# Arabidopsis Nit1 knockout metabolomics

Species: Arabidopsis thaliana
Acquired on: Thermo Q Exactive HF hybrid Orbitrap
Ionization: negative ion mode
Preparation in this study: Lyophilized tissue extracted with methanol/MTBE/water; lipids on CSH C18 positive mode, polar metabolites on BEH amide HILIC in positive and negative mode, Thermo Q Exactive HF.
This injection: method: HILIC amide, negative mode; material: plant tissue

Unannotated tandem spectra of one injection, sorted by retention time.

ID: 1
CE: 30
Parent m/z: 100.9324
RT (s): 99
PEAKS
100.9324/100
73.0282/8
59.0125/6
95.1073/2

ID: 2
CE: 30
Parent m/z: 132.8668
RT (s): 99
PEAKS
132.8668/100
115.0025/2

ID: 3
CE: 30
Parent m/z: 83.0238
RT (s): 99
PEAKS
66.9579/100
83.0238/81

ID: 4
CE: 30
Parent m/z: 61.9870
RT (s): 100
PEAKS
61.9870/100

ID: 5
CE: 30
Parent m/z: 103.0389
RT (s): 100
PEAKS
73.0282/100
103.0389/13

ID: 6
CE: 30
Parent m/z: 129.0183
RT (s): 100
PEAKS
85.0281/100
129.0186/28
108.0512/16

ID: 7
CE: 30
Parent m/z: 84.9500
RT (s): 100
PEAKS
84.9500/100
68.9550/7

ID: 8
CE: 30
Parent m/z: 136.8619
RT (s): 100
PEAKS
136.8618/100
93.0446/36
66.0337/1

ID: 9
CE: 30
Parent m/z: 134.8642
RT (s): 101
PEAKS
134.8643/100
134.8936/2

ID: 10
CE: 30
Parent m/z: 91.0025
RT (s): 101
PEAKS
88.3689/100
58.6123/93
62.5334/87

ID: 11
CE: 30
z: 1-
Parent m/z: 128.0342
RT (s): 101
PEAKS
128.0342/100
75.6607/2
87.6434/2
63.1057/2
68.4628/2
57.3773/2

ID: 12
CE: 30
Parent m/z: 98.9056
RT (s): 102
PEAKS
98.9056/100
71.0126/8
92.9033/2
50.9728/2
56.0290/2

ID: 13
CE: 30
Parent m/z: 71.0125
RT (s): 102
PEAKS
71.0125/100
68.0253/4

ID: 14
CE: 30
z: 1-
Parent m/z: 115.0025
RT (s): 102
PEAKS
71.0126/100
115.0025/10
56.1329/1

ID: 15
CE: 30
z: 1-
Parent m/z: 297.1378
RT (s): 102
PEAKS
297.1377/100
96.9589/23
74.2829/1

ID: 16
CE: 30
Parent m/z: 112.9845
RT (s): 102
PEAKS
68.9945/100
76.0036/21
56.6901/20
73.9604/19
103.2687/17

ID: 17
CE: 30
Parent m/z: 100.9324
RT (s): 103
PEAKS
100.9324/100
73.0281/6
59.0125/2
97.0414/2

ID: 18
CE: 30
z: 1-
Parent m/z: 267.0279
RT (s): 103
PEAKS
175.0241/100
115.0026/36
231.0505/14
216.9575/11
267.0291/10
171.0296/9
139.0390/3

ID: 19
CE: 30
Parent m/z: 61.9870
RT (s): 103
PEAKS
61.9870/100

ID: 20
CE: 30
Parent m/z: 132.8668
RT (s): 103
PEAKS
132.8668/100
115.0026/3
71.0126/1
101.0370/1
50.9767/1

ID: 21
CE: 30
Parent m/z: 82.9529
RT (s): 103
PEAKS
82.9529/100
66.9579/7

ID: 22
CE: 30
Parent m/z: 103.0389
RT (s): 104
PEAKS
73.0282/100
103.0389/11
54.2987/6
57.7358/5
60.3969/5

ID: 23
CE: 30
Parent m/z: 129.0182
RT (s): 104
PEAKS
85.0282/100
129.0181/23
111.8616/13

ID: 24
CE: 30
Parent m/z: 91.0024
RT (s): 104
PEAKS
72.7391/100
76.2832/100

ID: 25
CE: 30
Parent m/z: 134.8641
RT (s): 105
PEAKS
134.8644/100
89.1268/1

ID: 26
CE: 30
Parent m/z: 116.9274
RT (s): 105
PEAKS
116.9274/100
99.9246/17
73.0281/2

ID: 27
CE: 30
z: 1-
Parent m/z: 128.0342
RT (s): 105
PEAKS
128.0343/100
89.8579/2
55.2609/2
50.7008/2
51.8168/2
54.8262/2

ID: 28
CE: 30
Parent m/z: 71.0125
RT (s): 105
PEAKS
71.0126/100
51.5133/3
51.5159/3
55.5444/2

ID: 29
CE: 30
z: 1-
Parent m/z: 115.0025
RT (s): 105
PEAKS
71.0126/100
115.0026/8
58.0522/1

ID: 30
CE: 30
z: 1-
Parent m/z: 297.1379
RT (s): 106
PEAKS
297.1378/100
96.9589/19
218.0948/1

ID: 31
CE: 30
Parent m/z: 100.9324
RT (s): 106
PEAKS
100.9324/100
73.0281/2
59.0123/1
53.0266/1

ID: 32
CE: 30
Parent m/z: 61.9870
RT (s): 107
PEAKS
61.9870/100

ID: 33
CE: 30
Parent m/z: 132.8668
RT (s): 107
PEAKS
132.8668/100
115.0025/5
71.0127/2

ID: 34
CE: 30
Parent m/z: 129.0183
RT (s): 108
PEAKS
85.0282/100
122.9013/44
67.0177/43

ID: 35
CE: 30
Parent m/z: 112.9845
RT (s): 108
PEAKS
68.9945/100
93.5145/25
72.2668/23

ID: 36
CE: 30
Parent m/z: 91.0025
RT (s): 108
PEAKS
86.8326/100
53.3254/98
66.2511/95
58.8958/93

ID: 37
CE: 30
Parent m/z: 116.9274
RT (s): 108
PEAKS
116.9274/100
99.9247/18
71.0489/2
73.0282/2
72.9745/1
53.8987/1

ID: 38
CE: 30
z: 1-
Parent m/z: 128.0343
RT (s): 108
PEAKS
128.0342/100
82.0285/2
56.3731/2
58.2200/2
81.4037/2

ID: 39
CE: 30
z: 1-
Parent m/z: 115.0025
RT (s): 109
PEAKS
71.0126/100
115.0025/13
54.9636/3
89.0035/3

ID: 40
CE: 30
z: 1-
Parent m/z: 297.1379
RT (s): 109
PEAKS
297.1378/100
96.9590/17
218.0974/1

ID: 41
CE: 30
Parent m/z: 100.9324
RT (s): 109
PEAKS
100.9324/100
73.0283/5
96.0359/1
62.9474/1

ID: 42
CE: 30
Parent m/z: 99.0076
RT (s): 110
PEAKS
71.0126/100
99.0077/11
68.9964/7
91.1086/6

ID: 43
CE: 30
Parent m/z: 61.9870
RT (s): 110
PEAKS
61.9870/100

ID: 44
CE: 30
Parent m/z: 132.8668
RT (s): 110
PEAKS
132.8669/100
115.0025/5
71.0124/3

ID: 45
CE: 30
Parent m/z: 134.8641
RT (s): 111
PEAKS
134.8644/100
134.8937/17

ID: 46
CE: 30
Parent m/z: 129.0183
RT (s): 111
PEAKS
57.0333/100
129.0186/61
56.0622/22

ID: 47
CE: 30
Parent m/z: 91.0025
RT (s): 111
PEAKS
73.0706/100
70.0237/85
50.8853/82

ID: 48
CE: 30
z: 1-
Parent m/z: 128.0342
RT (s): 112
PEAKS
128.0342/100
82.0287/3
71.8807/2
50.0351/1

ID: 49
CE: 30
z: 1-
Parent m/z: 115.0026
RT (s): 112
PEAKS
71.0125/100
115.0026/20
77.9727/12

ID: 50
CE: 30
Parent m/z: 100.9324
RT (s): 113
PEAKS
100.9324/100
73.0284/3
59.0125/2

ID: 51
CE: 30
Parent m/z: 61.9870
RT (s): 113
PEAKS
61.9870/100

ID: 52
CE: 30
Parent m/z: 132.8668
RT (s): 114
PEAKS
132.8668/100
115.0024/4
71.0125/1

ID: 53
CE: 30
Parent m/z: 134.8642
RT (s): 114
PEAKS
134.8644/100
134.8938/7

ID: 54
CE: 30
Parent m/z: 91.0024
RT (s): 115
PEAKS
79.6846/100
66.3466/93

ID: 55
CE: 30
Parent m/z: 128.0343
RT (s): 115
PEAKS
128.0342/100
82.0289/3
85.7126/2
115.1662/2
54.8151/2
64.3982/2

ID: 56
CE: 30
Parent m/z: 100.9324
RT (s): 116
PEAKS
100.9324/100
73.0282/2
72.9969/2

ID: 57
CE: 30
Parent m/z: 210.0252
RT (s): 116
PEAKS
61.9871/100
154.9454/2
115.8772/2

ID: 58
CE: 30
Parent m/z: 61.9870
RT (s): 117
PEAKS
61.9870/100

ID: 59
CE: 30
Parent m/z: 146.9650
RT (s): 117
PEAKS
61.9871/100
55.0175/16
129.0184/6
102.9475/3
57.0331/2
71.0124/2

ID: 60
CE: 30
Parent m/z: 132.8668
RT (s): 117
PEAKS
132.8669/100
115.0028/1
71.0125/1
